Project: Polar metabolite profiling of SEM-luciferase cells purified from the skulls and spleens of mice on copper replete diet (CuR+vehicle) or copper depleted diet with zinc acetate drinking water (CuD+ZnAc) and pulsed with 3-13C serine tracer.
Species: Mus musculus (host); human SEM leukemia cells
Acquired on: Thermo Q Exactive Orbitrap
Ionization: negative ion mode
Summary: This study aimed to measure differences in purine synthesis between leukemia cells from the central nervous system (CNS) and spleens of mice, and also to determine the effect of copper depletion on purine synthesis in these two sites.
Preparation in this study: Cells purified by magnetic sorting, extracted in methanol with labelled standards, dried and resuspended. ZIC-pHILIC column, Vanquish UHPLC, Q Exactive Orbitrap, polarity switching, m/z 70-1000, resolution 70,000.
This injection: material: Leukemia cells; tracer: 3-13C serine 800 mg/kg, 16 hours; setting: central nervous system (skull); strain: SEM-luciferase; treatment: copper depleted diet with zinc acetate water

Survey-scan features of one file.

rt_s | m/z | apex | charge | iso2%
130 | 268.073 | 3.1e5 | - | -
130 | 184.017 | 3.1e5 | - | -
130 | 289.933 | 2.6e5 | - | -
130 | 123.902 | 2.5e5 | - | -
130 | 474.287 | 2.4e5 | - | -
131 | 226.182 | 2.4e6 | - | -
131 | 171.103 | 2.3e6 | - | -
131 | 187.134 | 6.1e5 | - | -
131 | 81.046 | 6.1e5 | - | -
131 | 340.189 | 5.3e5 | - | -
131 | 214.182 | 4.3e5 | - | -
132 | 214.145 | 1.8e6 | - | -
132 | 163.077 | 1.0e6 | - | -
132 | 241.085 | 6.4e5 | - | -
132 | 241.145 | 5.3e5 | - | -
132 | 212.166 | 3.9e5 | - | -
132 | 86.025 | 3.7e5 | - | -
132 | 258.171 | 3.3e5 | - | -
132 | 85.030 | 2.8e5 | - | -
132 | 187.007 | 2.4e5 | - | -
133 | 400.122 | 3.6e6 | 2 | -
133 | 662.224 | 1.6e6 | 1 | -
133 | 173.119 | 1.5e6 | - | -
133 | 515.982 | 1.2e6 | 1 | -
133 | 183.103 | 9.1e5 | - | -
133 | 845.245 | 9.0e5 | - | -
133 | 471.993 | 6.1e5 | - | -
133 | 512.209 | 5.5e5 | - | -
133 | 199.098 | 5.4e5 | - | -
133 | 145.087 | 4.7e5 | - | -
133 | 149.061 | 4.6e5 | - | -
133 | 182.038 | 3.4e5 | - | -
133 | 257.140 | 2.5e5 | - | -
134 | 129.056 | 3.7e6 | - | -
134 | 279.993 | 2.2e6 | - | -
134 | 153.023 | 1.1e6 | - | -
134 | 157.087 | 1.1e6 | - | -
134 | 243.161 | 9.7e5 | - | -
134 | 236.093 | 9.7e5 | - | -
134 | 504.986 | 9.0e5 | - | -
134 | 202.109 | 7.5e5 | - | -
134 | 165.067 | 4.8e5 | - | -
134 | 169.087 | 3.9e5 | - | -
134 | 336.997 | 3.5e5 | - | -
134 | 154.088 | 3.1e5 | - | -
134 | 167.018 | 3.0e5 | - | -
134 | 215.093 | 3.0e5 | - | -
134 | 149.993 | 2.9e5 | - | -
134 | 84.009 | 2.7e5 | - | -
135 | 132.057 | 3.3e6 | - | -
135 | 145.052 | 2.9e6 | - | -
135 | 163.063 | 2.5e6 | - | -
135 | 121.052 | 2.1e6 | - | -
135 | 171.068 | 2.0e6 | - | -
135 | 383.058 | 1.9e6 | - | -
135 | 148.052 | 1.7e6 | - | -
135 | 134.036 | 1.7e6 | - | -
135 | 131.037 | 1.5e6 | - | -
135 | 175.063 | 1.5e6 | - | -
135 | 157.052 | 1.5e6 | - | -
135 | 122.036 | 1.4e6 | - | -
135 | 109.041 | 1.4e6 | - | -
135 | 128.993 | 1.3e6 | - | -
135 | 118.041 | 1.2e6 | - | -
135 | 138.002 | 1.2e6 | - | -
135 | 177.079 | 1.0e6 | - | -
135 | 130.041 | 9.8e5 | - | -
135 | 207.013 | 9.6e5 | - | -
135 | 121.041 | 9.6e5 | - | -
135 | 187.063 | 9.5e5 | - | -
135 | 186.079 | 9.3e5 | - | -
135 | 198.079 | 8.6e5 | - | -
135 | 199.010 | 8.1e5 | - | -
135 | 189.079 | 7.5e5 | - | -
135 | 176.036 | 7.0e5 | - | -
135 | 201.078 | 5.4e5 | - | -
135 | 147.068 | 5.1e5 | - | -
135 | 664.257 | 5.1e5 | - | -
135 | 173.083 | 5.1e5 | - | -
135 | 160.052 | 5.0e5 | - | -
135 | 237.052 | 5.0e5 | - | -
135 | 133.041 | 4.5e5 | - | -
135 | 149.036 | 4.5e5 | - | -
135 | 228.089 | 4.4e5 | - | -
135 | 505.978 | 4.1e5 | - | -
135 | 144.057 | 4.1e5 | - | -
135 | 138.068 | 3.8e5 | - | -
135 | 213.078 | 3.3e5 | - | -
135 | 894.590 | 3.1e5 | - | -
135 | 98.025 | 2.9e5 | - | -
135 | 112.988 | 2.9e5 | - | -
135 | 811.537 | 2.6e5 | - | -
136 | 126.996 | 3.4e6 | - | -
136 | 197.013 | 2.4e6 | - | -
136 | 133.052 | 1.8e6 | - | -
136 | 399.053 | 1.3e6 | - | -
136 | 159.068 | 1.1e6 | - | -
136 | 202.074 | 1.1e6 | - | -
136 | 108.020 | 1.0e6 | - | -
136 | 422.069 | 9.8e5 | - | -
